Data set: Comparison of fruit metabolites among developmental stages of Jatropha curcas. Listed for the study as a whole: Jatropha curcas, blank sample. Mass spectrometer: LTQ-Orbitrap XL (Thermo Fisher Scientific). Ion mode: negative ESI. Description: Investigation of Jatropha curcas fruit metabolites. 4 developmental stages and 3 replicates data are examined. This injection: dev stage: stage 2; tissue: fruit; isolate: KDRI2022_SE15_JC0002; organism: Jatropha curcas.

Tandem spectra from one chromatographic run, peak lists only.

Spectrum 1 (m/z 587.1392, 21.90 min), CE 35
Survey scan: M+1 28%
idx	mass/charge	int
1	203.2179	2
2	205.0738	2
3	245.1703	7
4	271.1468	4
5	289.1204	100
6	297.1459	7
7	315.1565	11
8	435.0660	37
9	441.1193	2
10	449.1025	21
11	461.1534	5
12	543.1003	2

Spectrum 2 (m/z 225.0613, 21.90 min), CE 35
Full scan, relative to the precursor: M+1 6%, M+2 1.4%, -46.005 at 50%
idx	mass/charge	int
1	178.9298	100
2	206.9887	8

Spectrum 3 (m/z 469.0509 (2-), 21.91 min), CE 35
idx	mass/charge	int
1	169.0951	34
2	170.1403	2
3	317.0490	8
4	384.1790	8
5	393.0327	100
6	393.6429	21
7	447.0640	2
8	617.0333	12
9	618.1811	3
10	768.8876	94
11	769.9571	33

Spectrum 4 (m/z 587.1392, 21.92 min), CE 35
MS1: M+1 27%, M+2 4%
idx	mass/charge	int
1	203.1507	2
2	205.1573	2
3	245.1494	7
4	271.1402	4
5	289.0612	100
6	297.0361	7
7	315.0513	10
8	435.0311	40
9	441.0935	2
10	449.0909	21
11	461.1043	5

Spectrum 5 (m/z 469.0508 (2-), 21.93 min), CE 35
idx	mass/charge	int
1	169.0155	29
2	317.2275	10
3	384.2455	5
4	393.1948	100
5	599.0498	2
6	617.0103	11
7	618.0332	3
8	768.9996	84
9	769.9608	23

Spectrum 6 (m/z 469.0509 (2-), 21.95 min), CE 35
idx	mass/charge	int
1	168.9628	29
2	317.2896	9
3	384.2224	8
4	393.1731	100
5	598.9381	2
6	617.0169	11
7	618.1339	2
8	768.9217	82
9	769.9335	26

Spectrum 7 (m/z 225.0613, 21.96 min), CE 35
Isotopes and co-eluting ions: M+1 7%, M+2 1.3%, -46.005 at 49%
idx	mass/charge	int
1	165.2002	2
2	179.0480	100
3	181.1643	2
4	207.0540	6

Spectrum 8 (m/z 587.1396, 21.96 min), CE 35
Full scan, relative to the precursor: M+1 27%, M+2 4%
idx	mass/charge	int
1	203.1761	3
2	245.1705	8
3	271.1357	4
4	289.1143	100
5	297.0416	8
6	315.1594	11
7	435.0980	36
8	440.9548	3
9	449.1295	21
10	461.0736	4

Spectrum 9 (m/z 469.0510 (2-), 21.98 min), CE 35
idx	mass/charge	int
1	168.9965	30
2	317.0466	8
3	317.6971	2
4	384.2745	7
5	393.1425	100
6	599.0150	3
7	616.9944	12
8	618.0630	2
9	768.9641	84
10	769.9892	23

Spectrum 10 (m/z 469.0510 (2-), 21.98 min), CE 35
idx	mass/charge	int
1	169.0085	29
2	317.0612	9
3	384.2581	6
4	393.2000	100
5	394.1978	3
6	617.0467	9
7	618.1298	3
8	768.9093	78
9	769.9541	23
10	771.0134	6

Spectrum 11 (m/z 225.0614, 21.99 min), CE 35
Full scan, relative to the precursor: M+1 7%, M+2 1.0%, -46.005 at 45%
idx	mass/charge	int
1	178.9573	100
2	207.0720	5

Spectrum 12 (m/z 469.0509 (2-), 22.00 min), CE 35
idx	mass/charge	int
1	169.0781	28
2	308.2731	2
3	317.2010	11
4	384.1787	7
5	393.1607	100
6	617.0468	11
7	617.9911	2
8	768.9216	76
9	770.0180	24

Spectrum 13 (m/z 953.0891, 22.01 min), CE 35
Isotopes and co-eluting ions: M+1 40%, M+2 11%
idx	mass/charge	int
1	909.0009	4
2	916.9535	11
3	934.7864	100

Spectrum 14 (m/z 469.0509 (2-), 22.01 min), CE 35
idx	mass/charge	int
1	169.0901	30
2	317.3044	8
3	384.2088	6
4	393.1778	100
5	394.1292	4
6	617.0611	11
7	618.0892	3
8	768.9542	78
9	769.9883	26
10	771.0668	5

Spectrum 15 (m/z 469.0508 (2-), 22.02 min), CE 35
idx	mass/charge	int
1	169.0371	30
2	317.1973	12
3	384.0086	5
4	393.1944	100
5	459.4522	3
6	616.9487	12
7	618.0540	4
8	768.9597	81
9	769.9532	24

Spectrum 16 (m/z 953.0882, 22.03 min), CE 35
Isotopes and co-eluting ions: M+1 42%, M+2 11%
idx	mass/charge	int
1	908.9930	4
2	916.8448	12
3	934.7941	100

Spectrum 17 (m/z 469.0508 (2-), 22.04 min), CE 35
idx	mass/charge	int
1	169.0206	30
2	317.0852	5
3	317.6933	2
4	384.1554	7
5	393.2197	100
6	394.1042	4
7	617.0245	11
8	618.0131	3
9	768.9572	74
10	769.9736	24
11	771.1202	5

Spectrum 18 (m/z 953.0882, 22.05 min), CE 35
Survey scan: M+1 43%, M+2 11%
idx	mass/charge	int
1	908.8644	4
2	916.8914	11
3	934.8057	100

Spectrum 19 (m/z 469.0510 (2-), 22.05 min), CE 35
idx	mass/charge	int
1	169.0107	28
2	317.1099	8
3	384.2771	7
4	393.1885	100
5	454.4239	4
6	459.1086	3
7	459.7437	6
8	599.0521	2
9	617.0543	11
10	618.1340	2
11	768.9268	79
12	769.9484	23

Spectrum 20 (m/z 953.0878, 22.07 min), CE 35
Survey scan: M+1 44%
idx	mass/charge	int
1	908.9146	3
2	917.0163	12
3	934.7879	100

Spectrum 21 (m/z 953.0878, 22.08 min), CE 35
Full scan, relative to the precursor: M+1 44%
idx	mass/charge	int
1	909.9225	3
2	917.3744	4
3	918.0768	13
4	935.1086	21
5	935.8301	100

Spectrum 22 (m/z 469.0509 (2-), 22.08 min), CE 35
idx	mass/charge	int
1	169.0294	30
2	308.2688	2
3	317.2524	8
4	384.1296	8
5	393.1926	100
6	454.5011	3
7	459.0826	3
8	459.7426	12
9	617.0255	11
10	618.0772	3
11	768.9654	78
12	769.9832	22

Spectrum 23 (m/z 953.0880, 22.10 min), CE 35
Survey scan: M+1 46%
idx	mass/charge	int
1	908.9901	3
2	916.8643	14
3	934.8416	100

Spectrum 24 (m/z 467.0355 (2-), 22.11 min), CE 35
idx	mass/charge	int
1	431.0860	4
2	445.0658	4
3	453.1117	35
4	458.0392	100

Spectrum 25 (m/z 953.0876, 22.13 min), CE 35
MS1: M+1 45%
idx	mass/charge	int
1	908.8925	3
2	916.8818	15
3	934.8227	100

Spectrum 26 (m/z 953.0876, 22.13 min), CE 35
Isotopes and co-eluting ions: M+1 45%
idx	mass/charge	int
1	909.9769	3
2	917.8835	14
3	935.7778	100

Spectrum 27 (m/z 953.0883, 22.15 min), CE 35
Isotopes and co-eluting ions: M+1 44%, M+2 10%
idx	mass/charge	int
1	908.9062	3
2	916.8748	15
3	934.8003	100

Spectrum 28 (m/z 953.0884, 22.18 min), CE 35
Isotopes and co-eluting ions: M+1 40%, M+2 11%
idx	mass/charge	int
1	908.9745	3
2	916.9676	15
3	934.7991	100

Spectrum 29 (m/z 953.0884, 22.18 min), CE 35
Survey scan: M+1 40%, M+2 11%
idx	mass/charge	int
1	917.8396	14
2	935.7438	100

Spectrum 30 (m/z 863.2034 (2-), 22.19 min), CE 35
idx	mass/charge	int
1	313.2442	9
2	426.3041	25
3	431.0316	66
4	489.2303	11
5	495.4299	36
6	559.1597	30
7	572.8917	16
8	693.3347	18
9	737.1577	22
10	786.9434	59
11	801.0282	34
12	827.1954	100
13	831.2720	25
14	844.0836	14
15	845.0261	13

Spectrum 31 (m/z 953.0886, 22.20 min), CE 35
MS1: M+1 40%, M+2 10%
idx	mass/charge	int
1	908.9786	2
2	916.8734	16
3	934.7978	100

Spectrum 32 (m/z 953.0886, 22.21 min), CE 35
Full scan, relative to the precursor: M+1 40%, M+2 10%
idx	mass/charge	int
1	917.8419	14
2	935.7739	100

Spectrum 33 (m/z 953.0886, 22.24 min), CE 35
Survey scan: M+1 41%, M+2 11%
idx	mass/charge	int
1	917.0865	3
2	917.9945	13
3	934.9129	19
4	935.8171	100

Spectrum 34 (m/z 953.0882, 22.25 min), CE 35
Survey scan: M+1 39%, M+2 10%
idx	mass/charge	int
1	908.9400	2
2	917.0056	13
3	934.7671	100

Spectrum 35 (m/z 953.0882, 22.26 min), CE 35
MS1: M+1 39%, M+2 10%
idx	mass/charge	int
1	917.8163	18
2	935.2561	19
3	935.8660	100

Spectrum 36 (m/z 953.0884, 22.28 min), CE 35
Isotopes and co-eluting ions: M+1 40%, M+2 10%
idx	mass/charge	int
1	916.9278	14
2	934.8235	100

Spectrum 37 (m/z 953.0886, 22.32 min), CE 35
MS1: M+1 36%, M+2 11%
idx	mass/charge	int
1	909.9085	2
2	917.7888	17
3	935.1597	15
4	935.8265	100

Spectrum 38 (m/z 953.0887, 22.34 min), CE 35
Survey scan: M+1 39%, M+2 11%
idx	mass/charge	int
1	908.9833	2
2	916.9243	16
3	934.2291	12
4	934.8378	100

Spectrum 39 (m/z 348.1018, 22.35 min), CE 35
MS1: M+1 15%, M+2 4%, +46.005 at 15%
idx	mass/charge	int
1	207.0494	100
2	304.0550	81

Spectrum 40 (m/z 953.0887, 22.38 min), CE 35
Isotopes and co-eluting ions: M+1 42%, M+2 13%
idx	mass/charge	int
1	908.9055	2
2	916.9078	13
3	934.7974	100

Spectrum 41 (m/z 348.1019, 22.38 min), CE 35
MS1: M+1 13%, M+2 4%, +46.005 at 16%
idx	mass/charge	int
1	207.1535	100
2	304.0767	83

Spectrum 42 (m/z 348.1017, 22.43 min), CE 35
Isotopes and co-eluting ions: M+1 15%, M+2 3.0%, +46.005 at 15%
idx	mass/charge	int
1	207.1362	100
2	304.0360	79

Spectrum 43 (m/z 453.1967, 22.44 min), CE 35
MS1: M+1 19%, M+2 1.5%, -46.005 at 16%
idx	mass/charge	int
1	169.1021	3
2	354.9231	3
3	407.1598	100
4	431.1963	29
5	438.9799	10

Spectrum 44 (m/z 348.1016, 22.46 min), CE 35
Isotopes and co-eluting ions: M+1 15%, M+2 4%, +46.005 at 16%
idx	mass/charge	int
1	207.1191	100
2	304.1808	82

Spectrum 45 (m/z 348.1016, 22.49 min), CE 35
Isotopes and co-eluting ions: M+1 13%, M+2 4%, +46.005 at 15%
idx	mass/charge	int
1	207.0669	100
2	304.1172	89

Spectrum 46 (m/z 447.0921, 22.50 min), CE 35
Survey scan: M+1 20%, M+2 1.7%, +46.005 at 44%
idx	mass/charge	int
1	285.0319	100
2	327.0293	4

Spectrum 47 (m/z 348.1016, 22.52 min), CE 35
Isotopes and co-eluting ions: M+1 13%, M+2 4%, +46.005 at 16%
idx	mass/charge	int
1	207.0342	100
2	304.0515	82

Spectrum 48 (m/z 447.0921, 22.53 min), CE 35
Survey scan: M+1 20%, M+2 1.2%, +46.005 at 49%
idx	mass/charge	int
1	285.0394	100
2	327.0354	4

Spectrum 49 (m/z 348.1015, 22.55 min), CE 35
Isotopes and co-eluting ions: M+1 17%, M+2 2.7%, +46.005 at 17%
idx	mass/charge	int
1	207.0751	100
2	304.0221	84

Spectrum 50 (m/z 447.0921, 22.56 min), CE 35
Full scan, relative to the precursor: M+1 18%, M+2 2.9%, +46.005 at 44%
idx	mass/charge	int
1	285.0306	100
2	327.0396	5

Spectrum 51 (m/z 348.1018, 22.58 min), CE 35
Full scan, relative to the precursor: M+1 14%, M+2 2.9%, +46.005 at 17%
idx	mass/charge	int
1	207.0859	100
2	304.0211	80

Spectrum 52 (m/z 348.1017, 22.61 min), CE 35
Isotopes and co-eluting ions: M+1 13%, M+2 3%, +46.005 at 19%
idx	mass/charge	int
1	207.0442	100
2	304.0780	83

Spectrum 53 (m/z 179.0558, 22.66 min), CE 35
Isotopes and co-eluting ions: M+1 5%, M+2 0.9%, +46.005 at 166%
idx	mass/charge	int
1	71.0780	3
2	86.9787	7
3	88.9782	32
4	100.8890	8
5	113.0032	8
6	117.0459	4
7	119.0095	27
8	125.1284	5
9	131.0258	7
10	135.1022	5
11	140.9608	3
12	143.1395	44
13	148.9499	7
14	159.0031	4
15	161.0770	100

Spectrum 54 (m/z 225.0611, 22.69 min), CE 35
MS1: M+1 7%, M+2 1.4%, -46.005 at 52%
idx	mass/charge	int
1	179.0365	100
2	207.0698	10

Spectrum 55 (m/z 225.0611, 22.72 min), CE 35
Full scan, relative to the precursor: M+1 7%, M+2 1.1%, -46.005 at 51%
idx	mass/charge	int
1	178.9957	100
2	207.1443	9

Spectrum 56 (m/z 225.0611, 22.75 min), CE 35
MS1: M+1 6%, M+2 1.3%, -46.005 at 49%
idx	mass/charge	int
1	179.0087	100
2	207.0509	9

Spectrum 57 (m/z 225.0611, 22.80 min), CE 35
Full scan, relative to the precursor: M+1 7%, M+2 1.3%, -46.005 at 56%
idx	mass/charge	int
1	178.9817	100
2	207.1432	7

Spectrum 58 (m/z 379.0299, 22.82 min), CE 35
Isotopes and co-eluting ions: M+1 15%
idx	mass/charge	int
1	263.0825	2
2	264.1090	2
3	271.0789	9
4	275.0760	2
5	303.0606	91
6	315.0052	2
7	319.0269	13
8	335.0165	6
9	347.0553	100
10	351.1107	2
11	361.0995	9

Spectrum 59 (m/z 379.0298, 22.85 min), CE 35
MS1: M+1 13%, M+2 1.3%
idx	mass/charge	int
1	263.0668	3
2	264.2035	3
3	271.0742	8
4	275.0848	3
5	303.0449	91
6	315.0482	3
7	318.9874	15
8	335.1360	5
9	347.0044	100
10	351.0557	2
11	360.9547	10

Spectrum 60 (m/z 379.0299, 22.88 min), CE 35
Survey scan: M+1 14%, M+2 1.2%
idx	mass/charge	int
1	263.0723	3
2	264.1060	3
3	271.0325	9
4	275.0577	3
5	302.9846	94
6	318.9949	14
7	335.0640	6
8	347.0004	100
9	350.9894	3
10	361.0424	9

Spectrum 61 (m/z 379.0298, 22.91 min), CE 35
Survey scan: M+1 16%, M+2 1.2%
idx	mass/charge	int
1	263.1001	2
2	264.1577	3
3	271.0769	8
4	275.1773	3
5	303.0415	91
6	315.0208	4
7	318.9482	15
8	335.1191	6
9	346.9756	100
10	351.0793	3
11	361.0139	9

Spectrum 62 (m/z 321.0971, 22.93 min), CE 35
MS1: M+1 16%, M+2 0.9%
idx	mass/charge	int
1	103.1314	3
2	146.9969	100
3	173.1027	6
4	233.0725	3
5	277.0799	2

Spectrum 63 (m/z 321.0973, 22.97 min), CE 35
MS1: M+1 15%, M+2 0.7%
idx	mass/charge	int
1	103.1313	3
2	146.9995	100
3	173.1088	6
4	233.0432	3

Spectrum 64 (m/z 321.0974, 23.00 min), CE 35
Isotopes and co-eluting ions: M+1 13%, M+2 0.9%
idx	mass/charge	int
1	103.0578	3
2	147.0550	100
3	173.0223	6
4	233.0497	5
5	277.0095	3

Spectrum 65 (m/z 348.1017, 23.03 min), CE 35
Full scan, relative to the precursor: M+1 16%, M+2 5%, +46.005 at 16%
idx	mass/charge	int
1	207.0149	100
2	304.0715	87

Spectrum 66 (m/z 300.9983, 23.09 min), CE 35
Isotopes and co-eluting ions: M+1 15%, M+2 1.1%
idx	mass/charge	int
1	157.0495	2
2	173.1227	4
3	185.0816	41
4	186.1966	3
5	200.9478	17
6	213.1805	6
7	228.9830	73
8	230.1331	5
9	240.0916	3
10	244.9221	6
11	255.1369	3
12	256.9972	94
13	258.0590	8
14	273.0247	6
15	283.9657	33
16	285.0625	4
17	300.9948	100

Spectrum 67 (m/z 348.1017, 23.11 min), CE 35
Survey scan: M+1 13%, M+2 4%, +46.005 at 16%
idx	mass/charge	int
1	207.0161	100
2	304.0515	84

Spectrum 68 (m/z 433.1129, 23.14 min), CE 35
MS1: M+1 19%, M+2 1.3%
idx	mass/charge	int
1	167.0506	25
2	197.1251	5
3	269.2394	3
4	287.0925	17
5	313.0380	100
6	343.0219	22
7	415.0614	10

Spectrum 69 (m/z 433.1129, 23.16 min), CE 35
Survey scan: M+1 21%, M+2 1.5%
idx	mass/charge	int
1	167.0923	26
2	197.1991	5
3	269.0982	3
4	287.0853	17
5	313.0555	100
6	343.0408	21
7	415.0125	10

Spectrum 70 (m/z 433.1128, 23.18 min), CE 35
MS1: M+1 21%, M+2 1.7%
idx	mass/charge	int
1	167.0562	26
2	197.1296	6
3	269.1089	3
4	287.0948	17
5	313.0214	100
6	343.1152	22
7	415.0927	11

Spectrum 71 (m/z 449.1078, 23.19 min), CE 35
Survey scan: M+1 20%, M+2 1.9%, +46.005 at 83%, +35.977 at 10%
idx	mass/charge	int
1	151.0679	17
2	177.0336	3
3	285.0478	79
4	302.9922	100
5	323.1217	10
6	431.0328	6

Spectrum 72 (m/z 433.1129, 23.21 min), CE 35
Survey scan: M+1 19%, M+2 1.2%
idx	mass/charge	int
1	167.0976	27
2	197.0905	5
3	269.0890	2
4	287.0984	15
5	313.0396	100
6	343.1021	22
7	415.1186	11

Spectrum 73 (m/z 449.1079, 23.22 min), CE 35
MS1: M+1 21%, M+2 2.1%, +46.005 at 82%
idx	mass/charge	int
1	150.9758	18
2	177.0692	3
3	285.0284	83
4	303.0325	100
5	323.0786	11
6	431.0941	7

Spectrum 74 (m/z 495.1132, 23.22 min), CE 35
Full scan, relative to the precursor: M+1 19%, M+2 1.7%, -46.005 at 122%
idx	mass/charge	int
1	313.1002	10
2	331.2042	7
3	343.1697	3
4	360.9711	3
5	431.1559	3
6	439.0218	15
7	449.1732	100
8	451.3506	2
9	462.5307	3
10	465.4827	3
11	477.0414	12
